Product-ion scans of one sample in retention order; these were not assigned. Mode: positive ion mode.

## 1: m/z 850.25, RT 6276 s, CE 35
strong (>30%): 783.59 832.60 819.59 801.37 834.52 561.08 713.46 776.29 604.41 787.36 709.69 503.32
medium (5-30%): 268.99 769.67 751.69 549.77 471.10 642.34 720.51 577.69 523.87 751.01

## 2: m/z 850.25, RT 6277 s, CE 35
strong (>30%): 833.47 474.83 788.80 777.52 816.58 787.02 677.60 792.85 807.54 788.02 791.04 773.97 356.97 565.34 808.96 815.29 617.70 733.34 634.85 802.71 791.94 766.51

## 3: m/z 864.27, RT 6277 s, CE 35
strong (>30%): 355.06 281.00 341.02
medium (5-30%): 371.03 267.00 428.90 445.00 503.01 845.62 324.96 814.37 251.06 296.88 847.57 759.55
weak (<5%): 637.51 803.81 762.61 519.13 817.27 347.22 383.68

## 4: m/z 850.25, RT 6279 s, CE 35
strong (>30%): 833.94 801.62 787.74 832.64 783.60 359.13 765.38 777.71 815.62 429.07 535.36 572.66
medium (5-30%): 595.42 389.10 789.77 621.17 782.79 429.96 355.34 702.75 383.23 741.52

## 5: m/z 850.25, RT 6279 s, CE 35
strong (>30%): 833.65 791.40 577.17 815.39
medium (5-30%): 267.10 648.63 611.50 547.96 794.79 662.33 307.41 588.06 712.00 339.25 749.30 460.61 595.30 447.37 241.20 614.92 793.69 421.24

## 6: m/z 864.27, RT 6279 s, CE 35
strong (>30%): 355.06 371.04 281.05 444.89 503.08
medium (5-30%): 429.02 267.01 341.12 296.96 814.31 803.53 327.04 284.93 325.07 593.77 831.23
weak (<5%): 509.53 309.01 576.79 475.34 846.63 514.75

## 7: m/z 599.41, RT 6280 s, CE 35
strong (>30%): 507.39 581.40
medium (5-30%): 563.41 221.08 567.22 299.10 441.33 377.30 281.19 493.33 391.36
weak (<5%): 373.35 207.17 364.30 543.42 209.13 401.35 247.12 415.29 568.34 359.28 419.33

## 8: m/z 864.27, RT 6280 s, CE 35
strong (>30%): 355.04 444.87 281.10 356.09 341.05 266.88 371.08
medium (5-30%): 815.55 429.05 504.01 429.99 282.14 446.08 814.46 325.15 847.45 503.05 249.02 326.01 358.74 268.01 371.98

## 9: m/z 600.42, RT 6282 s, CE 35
strong (>30%): 582.44 508.34 352.33 520.45 507.31 581.57
medium (5-30%): 237.12 221.24 585.50 568.43 274.20 564.49 299.26 454.38 583.57 233.14 519.68 325.20 374.35 567.37 441.36 287.23

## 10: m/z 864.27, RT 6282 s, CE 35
strong (>30%): 355.08 281.09
medium (5-30%): 428.95 444.88 370.98 340.93 266.85 503.20 773.93 502.51 248.88 325.05 845.73 832.58
weak (<5%): 251.04 265.06 842.16 415.13 805.44 441.37 585.95 655.59

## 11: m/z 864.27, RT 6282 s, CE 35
strong (>30%): 355.07 281.13 444.93 356.01
medium (5-30%): 371.03 341.05 266.99 429.06 815.70 371.99 518.96 502.89 430.03 503.98 846.87 446.12 341.89 814.71 325.01 251.90 575.76 282.09

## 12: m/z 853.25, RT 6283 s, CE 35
strong (>30%): 785.48 853.56 834.78 793.25 803.59
medium (5-30%): 733.56 501.13 778.65 767.66 729.78 596.49 489.39 685.15 556.67 703.88 617.28 663.38 465.02 749.61 550.97 692.40 461.15

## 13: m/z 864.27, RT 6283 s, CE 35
strong (>30%): 355.10 281.07 356.07 445.20 357.11 341.07 370.87 266.81 430.18
medium (5-30%): 373.06 372.03 282.09 250.57 446.15 283.07 325.05 815.59 269.08 268.01 327.13 505.34 446.98

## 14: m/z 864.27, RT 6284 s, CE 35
strong (>30%): 355.05 281.10 356.14 341.14
medium (5-30%): 267.06 444.94 371.02 428.99 445.82 815.66 502.85 371.93 430.03 282.20 251.11 846.76 518.72 268.03 249.03 797.57 503.97 577.24

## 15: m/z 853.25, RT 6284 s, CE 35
strong (>30%): 834.51 853.62 589.45 767.45 785.61 803.60 495.35 267.02 747.75 444.84 647.25 597.64 505.07 285.02 745.85 794.17 802.95 809.80 371.57 773.14 779.49 816.29

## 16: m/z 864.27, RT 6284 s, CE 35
strong (>30%): 355.03 356.03 281.07 266.98 371.02 357.14 430.13 341.05 429.18
medium (5-30%): 444.88 283.12 373.05 371.95 445.88 282.08 504.03 342.04 250.97 502.86 268.96 520.19 816.51

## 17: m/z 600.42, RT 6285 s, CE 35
strong (>30%): 582.40 520.41 352.27 508.37
medium (5-30%): 274.23 507.58 325.28 221.08 365.46 551.46 564.42 581.53 583.41 374.32 377.34 585.45 568.38 222.13 237.10 441.35 313.15 286.15

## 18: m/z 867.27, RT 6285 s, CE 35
strong (>30%): 355.02 357.07 356.12 280.97 447.05 343.09 282.06 431.33 267.06 817.49 342.16 341.09
medium (5-30%): 816.66 283.12 430.29 370.99 267.91 358.14 446.35 372.21 445.34 373.91

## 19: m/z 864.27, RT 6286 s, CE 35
strong (>30%): 354.99 280.99 356.09 357.09 370.93 371.98
medium (5-30%): 341.06 429.92 429.06 445.91 444.88 267.02 282.10 503.07 430.95 250.95 503.99 446.85 267.95 283.02 816.44 342.06

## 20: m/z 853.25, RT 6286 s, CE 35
strong (>30%): 834.79 459.36 835.72 355.88 577.52 357.32 818.15 816.70 433.06 771.76 753.55 766.91 788.03 281.02 746.14 443.52 751.55 387.34 597.71 595.17 525.08 794.92

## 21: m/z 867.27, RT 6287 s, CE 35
strong (>30%): 355.06 357.08 356.11 817.79 282.12 431.10 371.01 281.18
medium (5-30%): 267.02 371.91 372.93 357.96 269.07 284.28 430.05 283.12 374.13 327.15 447.06 849.70 445.81 286.26

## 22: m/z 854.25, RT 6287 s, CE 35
strong (>30%): 835.49 836.68 807.34 810.72 459.62 507.52 584.04 517.34 795.47 607.52
medium (5-30%): 809.70 777.40 287.03 680.81 726.82 789.97 817.39 613.18 750.96 692.67 822.17 691.68

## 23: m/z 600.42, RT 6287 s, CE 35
strong (>30%): 582.43 508.47 352.18 520.34 507.44 221.13
medium (5-30%): 568.16 583.44 585.48 564.41 490.30 555.67 581.43 391.22 203.23 460.98 502.06 487.27 550.84 466.57 565.62 318.95

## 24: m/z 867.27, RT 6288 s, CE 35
strong (>30%): 355.07 356.99 356.02 281.00 341.10 430.97 447.05 358.13 283.10 373.04 282.02 817.61 429.15
medium (5-30%): 505.04 267.00 430.07 445.03 371.90 816.90 268.99 342.02 370.98

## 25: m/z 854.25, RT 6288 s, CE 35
strong (>30%): 786.51 821.59 697.42 765.69 309.24 491.56 685.42 835.90 603.66 804.57 665.30 819.77 587.37 810.31 602.88 749.39 791.62 672.51 795.36 807.76
medium (5-30%): 611.17 693.71

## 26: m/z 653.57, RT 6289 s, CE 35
strong (>30%): 383.22 635.53 401.21
medium (5-30%): 201.00 355.36 389.16 215.06 593.40 218.94 604.32 371.18 369.16 607.41 634.77 621.26 373.34 204.79 603.22 319.17 333.37 327.18 233.04

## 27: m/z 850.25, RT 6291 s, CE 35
strong (>30%): 831.89 832.91 849.88
medium (5-30%): 577.34 565.53 620.72 611.12 789.33 790.81 768.81 546.80 834.44 791.60 661.68 777.79 702.48 461.20 399.03 588.63 528.67 749.59 282.22

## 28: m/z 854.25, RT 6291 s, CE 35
strong (>30%): 593.34 836.02 779.56 793.12 804.17 786.52 613.55 686.44 602.64 722.76 738.47 381.14 618.98 795.91 464.79 435.22 475.50 433.25 765.30 477.37 768.34
medium (5-30%): 561.50

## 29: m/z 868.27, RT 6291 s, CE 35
strong (>30%): 357.05 849.63 355.23 372.91 281.04 356.10 505.30 431.13 506.29 344.99 818.83 282.01 342.20 753.43 267.08 781.31 268.14 343.17 252.93 448.03
medium (5-30%): 432.09 325.13

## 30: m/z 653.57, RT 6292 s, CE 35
strong (>30%): 383.36 635.43
medium (5-30%): 401.19 603.26 200.96 389.37 634.75 333.28 215.04 355.21 621.28 593.43 636.52 369.19 351.06 271.19 373.09 345.32 590.78 299.08 219.08 493.42

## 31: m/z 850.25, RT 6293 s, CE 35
strong (>30%): 831.89 849.88 591.55 725.65 789.79 817.26 636.39 423.07
medium (5-30%): 832.67 800.67 531.29 719.44 721.52 445.64 803.34 441.09 510.27 415.51 594.44 815.66 788.75 425.05

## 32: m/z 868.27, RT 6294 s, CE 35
strong (>30%): 357.06 356.16 355.08 283.03 372.95 371.99 849.39 342.16 282.08 850.86 343.21 358.10 281.13
medium (5-30%): 817.39 251.09 284.07 430.94 340.98 344.63 753.54 818.45 285.06

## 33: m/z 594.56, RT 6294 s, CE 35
strong (>30%): 576.61
medium (5-30%): 330.27 577.63
weak (<5%): 340.18

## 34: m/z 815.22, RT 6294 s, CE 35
strong (>30%): 796.86 757.16 535.50 666.48 419.14 466.31 797.74 765.41 768.86 758.04 755.52
medium (5-30%): 754.55 727.01 738.83 747.76 645.22 731.15 814.84 359.34 532.90 407.37 386.36

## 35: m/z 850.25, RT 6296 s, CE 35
strong (>30%): 831.60 832.52 789.77 585.52 301.04 665.82
medium (5-30%): 419.09 547.81 803.45 355.26 733.57 835.29 411.02 590.69 663.13 764.67 477.45 849.94 817.34 807.61 728.64 642.69

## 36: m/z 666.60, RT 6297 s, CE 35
strong (>30%): 648.57
medium (5-30%): 634.82 635.58 617.53 610.29 599.66 649.34 602.82 616.85 336.37 333.35 534.71 311.64 266.07
weak (<5%): 621.42 620.55 553.80 581.37 443.36 599.04 514.03 603.70

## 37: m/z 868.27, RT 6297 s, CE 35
strong (>30%): 357.11 355.07 356.11 818.54 447.07 266.92 267.99 280.93
medium (5-30%): 359.09 850.04 418.04 448.16 282.13 283.13 503.93 445.98 357.91 505.88 431.89 327.19 810.98 817.34

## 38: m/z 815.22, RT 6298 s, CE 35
strong (>30%): 757.59 315.20 727.83 603.61 620.39 740.99 536.32 738.91 711.49 413.33 586.73 291.37 683.38 559.38 562.50 798.01 509.32 753.73 346.38 684.63 238.99
medium (5-30%): 341.31

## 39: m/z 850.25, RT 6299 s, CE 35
strong (>30%): 832.99 801.66 354.93 753.56 819.70 815.69
medium (5-30%): 552.05 746.22 749.60 285.03 693.46 775.34 793.76 734.66 761.40 783.83 621.69 577.06 816.67 778.73 503.97 540.63

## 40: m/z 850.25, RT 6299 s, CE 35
strong (>30%): 445.06 833.73 834.67 703.84 419.38 637.33 311.05 647.59 424.08 802.66 808.31 342.04
medium (5-30%): 594.35 721.28 820.62 281.02 764.82 805.82 665.33 688.79 504.90 417.46

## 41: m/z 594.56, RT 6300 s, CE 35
strong (>30%): 576.59
medium (5-30%): 577.62 330.27
weak (<5%): 340.34

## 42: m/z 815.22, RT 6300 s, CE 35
strong (>30%): 758.25 629.88 797.83 712.78 563.32 796.22 536.46 787.15 515.69 450.20 489.47 755.66 583.63 604.68 678.47 667.55 608.38 516.46 534.58 663.46 655.59 699.46

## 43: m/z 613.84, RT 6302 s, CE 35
strong (>30%): 323.49 285.13 465.18

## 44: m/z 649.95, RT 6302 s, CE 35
strong (>30%): 631.67 233.10 343.51
medium (5-30%): 593.28 589.49

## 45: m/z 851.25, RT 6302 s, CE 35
strong (>30%): 815.50 790.81 281.95 356.00 355.22 833.48 327.17 773.45
medium (5-30%): 266.80 502.77 444.80

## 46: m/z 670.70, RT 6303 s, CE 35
strong (>30%): 221.11 582.26 363.61 652.71

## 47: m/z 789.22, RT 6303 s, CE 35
strong (>30%): 732.10

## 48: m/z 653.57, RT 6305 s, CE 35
strong (>30%): 368.96 508.94 228.97 635.89 209.05 637.05 383.30 215.05 341.01
medium (5-30%): 359.11 413.09 418.52 333.48 649.49 201.01 644.04 355.31 575.39 403.14 325.27 363.18 312.92

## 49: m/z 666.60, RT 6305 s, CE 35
strong (>30%): 324.45 445.19 617.17 382.67 325.46 648.30
medium (5-30%): 630.76 322.41 399.78 295.88 396.98 253.16 414.68 642.78 649.28 311.25

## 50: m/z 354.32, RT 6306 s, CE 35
strong (>30%): 313.15 330.97
medium (5-30%): 295.26
weak (<5%): 128.95

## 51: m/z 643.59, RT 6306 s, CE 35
strong (>30%): 635.10 613.77 542.48 275.99 336.35 566.39 404.06 335.57 643.53 494.19
medium (5-30%): 307.79 593.41 344.09 548.90 362.19 226.89 407.79 539.24 345.61 423.09 626.55 315.68

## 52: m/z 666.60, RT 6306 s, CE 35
strong (>30%): 648.24 432.55 435.22 625.53 517.61 325.47 324.75 279.07 378.39 626.23 650.11
medium (5-30%): 411.06 336.43 326.28 486.33 560.90 429.11 219.07 465.72 636.39 208.21 396.47

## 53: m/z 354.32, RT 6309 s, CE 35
strong (>30%): 313.13 330.98
medium (5-30%): 295.20
weak (<5%): 267.04

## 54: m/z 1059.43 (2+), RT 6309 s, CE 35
strong (>30%): 1350.91 1356.75 1398.00 1042.86 968.78 1041.38 1952.62 985.77 818.77
medium (5-30%): 1028.45 790.98 776.69 630.96 644.28 545.24 1042.02 393.27

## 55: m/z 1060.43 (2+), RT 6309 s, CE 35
strong (>30%): 1047.67 726.05 705.50 683.54 632.19 808.85
medium (5-30%): 646.13 987.80 1030.75 646.94 631.13 644.13 1220.59 707.89 864.46 584.92 1074.92 792.79 861.51

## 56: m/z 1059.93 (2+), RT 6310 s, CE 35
strong (>30%): 1046.06 1041.62 1019.60 1527.53 1649.24 630.89 929.50 551.51
medium (5-30%): 647.12 553.89 1526.58 429.27 424.98 836.19 1419.40 987.62 978.23 914.67 712.65 971.14 571.31 484.97

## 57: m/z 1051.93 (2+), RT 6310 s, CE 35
strong (>30%): 988.92 1511.23 630.69 789.95 1000.94 963.90 604.09 1006.26 539.69
medium (5-30%): 1403.21 838.02 821.57 1051.66 647.03

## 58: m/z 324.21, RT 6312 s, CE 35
strong (>30%): 268.12
weak (<5%): 212.11

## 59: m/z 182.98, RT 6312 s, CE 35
strong (>30%): 141.81

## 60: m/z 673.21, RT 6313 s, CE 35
strong (>30%): 631.39 599.54 664.02 649.97
medium (5-30%): 593.41 666.30 628.05 652.64 641.33 632.57 596.57 582.46 600.72 654.21 645.24 637.91 583.44 493.50 455.90
weak (<5%): 540.19 614.60

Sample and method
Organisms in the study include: Daucus carota, Capsicum annuum, Malus pumila, Brassica oleracea var. italica
Mass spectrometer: LTQ-FT (Thermo Fisher Scientific)
This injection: tissue: fruit; isolate: KDRI2022_SE62_KP008; organism: Capsicum annuum
Title: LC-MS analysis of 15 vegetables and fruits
